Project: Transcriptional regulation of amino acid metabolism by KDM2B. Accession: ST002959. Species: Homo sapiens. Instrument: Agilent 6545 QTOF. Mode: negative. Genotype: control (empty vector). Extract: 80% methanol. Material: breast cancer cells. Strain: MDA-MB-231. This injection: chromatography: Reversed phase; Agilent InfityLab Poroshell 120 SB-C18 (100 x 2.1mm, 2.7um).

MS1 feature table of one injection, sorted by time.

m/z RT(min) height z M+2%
248.0413 6.17 5.6e4 - -
199.0716 6.17 4.0e4 - -
383.0520 6.18 6.5e4 - -
145.0495 6.21 1.5e5 - -
235.0797 6.21 1.4e5 - -
274.9861 6.21 1.0e5 - -
197.0424 6.22 2.5e5 1 -
187.0134 6.22 1.0e5 - -
382.5511 6.24 2.4e5 1 -
411.1268 6.24 9.5e4 1 -
293.1148 6.25 2.1e5 1 -
101.0037 6.25 1.5e5 - -
145.0301 6.26 1.5e5 - -
201.0760 6.26 1.0e5 - -
232.0465 6.26 5.1e4 - -
905.4753 6.29 1.5e5 1 14
190.0178 6.31 6.4e4 - -
365.1357 6.31 4.0e4 1 -
229.0715 6.31 3.8e4 - -
462.1143 6.33 3.8e4 - -
443.1704 6.34 5.1e4 1 34
518.2234 6.34 4.4e4 2 -
287.1251 6.36 1.1e5 - -
233.0428 6.36 4.4e4 - -
166.9232 6.36 4.2e4 - -
525.1659 6.37 6.5e4 1 -
188.0216 6.39 4.3e4 - -
172.0970 6.39 4.0e4 - -
477.1662 6.40 9.7e4 1 -
248.0244 6.41 6.8e4 - -
197.0577 6.41 3.9e4 - -
243.0873 6.42 6.4e4 1 -
346.1290 6.42 5.0e4 1 -
377.0417 6.42 4.4e4 1 -
345.1326 6.42 4.1e4 - -
170.8321 6.43 5.5e4 - -
339.1022 6.48 2.0e5 1 -
699.3219 6.50 2.3e5 2 -
390.1681 6.52 3.3e5 1 3
500.3091 6.52 1.0e5 1 -
302.1514 6.53 1.6e5 - -
295.1120 6.55 5.4e4 1 -
213.9634 6.56 5.9e4 - -
785.1519 6.57 1.1e5 - -
599.3520 6.58 8.5e4 1 6
376.1184 6.58 7.5e4 1 -
630.7863 6.59 1.0e5 2 -
784.1508 6.60 3.2e5 - -
259.1301 6.61 4.9e4 - -
356.0921 6.62 1.2e5 1 -
92.9265 6.63 4.9e4 - -
365.1357 6.63 4.5e4 1 -
309.1131 6.64 2.3e5 1 -
331.1401 6.64 5.5e4 1 -
684.3753 6.67 3.7e4 2 -
228.0427 6.68 7.8e4 - -
254.0670 6.68 4.6e4 - -
352.9077 6.68 4.1e4 1 81
706.2183 6.69 1.3e5 1 12
439.2196 6.70 3.9e4 1 -
330.1675 6.73 1.0e5 - -
396.1870 6.73 4.0e4 1 -
243.1711 6.74 3.8e5 1 -
680.3158 6.74 6.4e4 2 -
187.0060 6.76 3.7e5 - -
402.1340 6.78 4.2e4 1 -
331.1515 6.81 8.0e4 1 -
363.1119 6.81 6.8e4 1 -
259.1301 6.81 5.4e4 - -
687.3272 6.81 3.9e4 2 -
309.1131 6.82 2.6e5 1 -
154.0133 6.83 5.4e4 - -
437.0874 6.83 4.0e4 1 -
233.0429 6.84 5.6e4 - -
200.0379 6.84 4.1e4 - -
145.0302 6.86 9.1e4 - -
607.2592 6.87 8.7e4 1 10
243.0874 6.88 6.6e4 - -
330.1677 6.90 1.1e5 - -
145.0495 6.90 8.1e4 - -
339.1660 6.90 3.9e4 1 -
270.0257 6.91 9.9e4 - -
241.0104 6.91 1.2e5 - -
331.1402 6.91 5.0e4 - -
487.1957 6.94 4.8e4 1 -
244.0284 6.95 1.1e5 - -
248.0244 6.95 7.0e4 - -
342.1673 6.95 5.0e4 - -
215.0922 6.96 3.1e5 - -
472.2416 6.96 5.6e4 1 -
158.0108 6.96 4.4e4 - -
241.1187 6.97 2.3e5 1 -
305.0491 6.97 1.9e5 - -
331.1516 6.97 8.3e4 1 -
229.1077 6.99 1.1e5 1 -
235.0222 7.00 6.4e4 - -
189.0180 7.00 5.4e4 - -
470.2621 7.01 4.5e4 1 -
164.9263 7.02 1.1e5 - -
130.0159 7.02 5.4e4 - -
185.0268 7.03 3.0e5 1 -
257.1028 7.03 6.3e4 - -
505.1981 7.04 1.0e5 1 -
300.1933 7.05 1.6e5 1 -
158.0810 7.05 1.4e5 - -
362.1761 7.08 2.3e5 1 4
599.3519 7.08 1.1e5 1 7
419.1609 7.08 5.1e4 1 -
145.0495 7.09 1.0e5 - -
241.0841 7.10 2.1e5 1 -
764.8405 7.12 3.2e5 2 -
293.1148 7.12 5.5e4 - -
221.9463 7.13 1.3e5 - -
343.0967 7.15 2.9e5 1 -
279.1479 7.15 1.4e5 1 30
311.1594 7.15 4.2e4 - -
455.2519 7.16 1.2e5 1 5
248.0412 7.16 6.7e4 - -
719.3442 7.18 9.0e4 2 -
158.0111 7.20 4.5e4 - -
238.0716 7.21 3.8e5 - -
364.1520 7.21 1.3e5 1 -
348.0689 7.21 4.2e4 - -
180.8987 7.22 1.3e5 - -
130.0496 7.22 5.4e4 - -
279.0544 7.22 5.3e4 - -
585.2196 7.24 2.2e5 1 6
440.2139 7.24 3.9e4 1 -
252.0879 7.25 3.2e5 1 -
243.0874 7.25 4.6e4 - -
120.0442 7.25 3.9e4 - -
327.1014 7.25 3.7e4 1 -
321.1088 7.26 5.3e4 1 -
239.0751 7.26 4.2e4 - -
339.1022 7.27 1.0e5 1 -
241.1188 7.30 3.8e5 1 -
131.0702 7.30 3.6e5 - -
365.1358 7.31 1.0e5 1 4
277.1558 7.31 4.6e4 - -
135.0440 7.32 5.2e4 - -
158.0810 7.33 1.8e5 - -
171.0652 7.33 5.2e4 - -
323.0702 7.33 6.9e4 1 -
239.0590 7.35 1.2e5 1 -
317.1239 7.35 9.5e4 - -
145.0495 7.35 8.4e4 - -
168.8351 7.35 3.9e4 - -
271.1185 7.35 3.8e4 - -
289.0582 7.36 3.8e4 - -
305.1173 7.38 2.7e5 - -
605.2616 7.38 3.7e4 1 -
316.1872 7.41 5.2e4 - -
287.1135 7.43 6.9e4 - -
192.9282 7.44 7.0e4 - -
581.7370 7.46 2.1e5 2 -
375.1658 7.47 8.2e4 - -
717.8729 7.47 5.0e4 2 -
158.9774 7.48 9.5e4 - -
358.1984 7.48 3.7e4 - -
164.9263 7.49 1.2e5 - -
546.2201 7.49 1.1e5 2 -
248.0244 7.49 8.4e4 - -
716.8120 7.49 7.5e4 2 -
421.1375 7.51 1.2e5 1 5
339.1021 7.52 1.3e5 1 -
172.0970 7.52 1.0e5 - -
277.1558 7.53 1.2e5 1 -
188.0217 7.54 4.7e4 - -
273.0982 7.55 1.9e5 1 -
170.9862 7.55 3.9e4 - -
254.0219 7.56 1.5e5 - -
187.0601 7.59 5.9e4 - -
257.0056 7.59 4.4e4 - -
158.9774 7.62 9.4e4 - -
202.0375 7.62 7.8e4 - -
231.0499 7.62 5.8e4 - -
188.9971 7.62 4.8e4 - -
780.8503 7.63 2.1e5 2 -
248.0414 7.63 7.4e4 - -
130.9913 7.64 7.1e4 - -
131.0123 7.65 6.6e4 - -
351.1020 7.67 8.3e4 1 -
481.2131 7.67 6.3e4 1 -
289.0116 7.67 4.2e4 - -
392.1825 7.68 3.0e5 1 3
202.1077 7.68 1.5e5 - -
484.2410 7.68 4.0e4 1 -
159.0652 7.69 1.6e5 - -
171.0652 7.69 5.4e4 - -
127.0751 7.69 5.3e4 - -
231.0867 7.70 7.5e4 - -
192.0657 7.71 1.1e5 - -
145.0495 7.72 8.0e4 - -
131.0702 7.72 1.0e5 - -
586.2514 7.73 5.5e4 2 -
339.1023 7.74 2.3e5 1 -
373.2088 7.74 1.2e5 1 -
491.1828 7.75 7.9e4 1 -
364.1883 7.75 6.8e4 - -
226.9942 7.76 1.4e5 - -
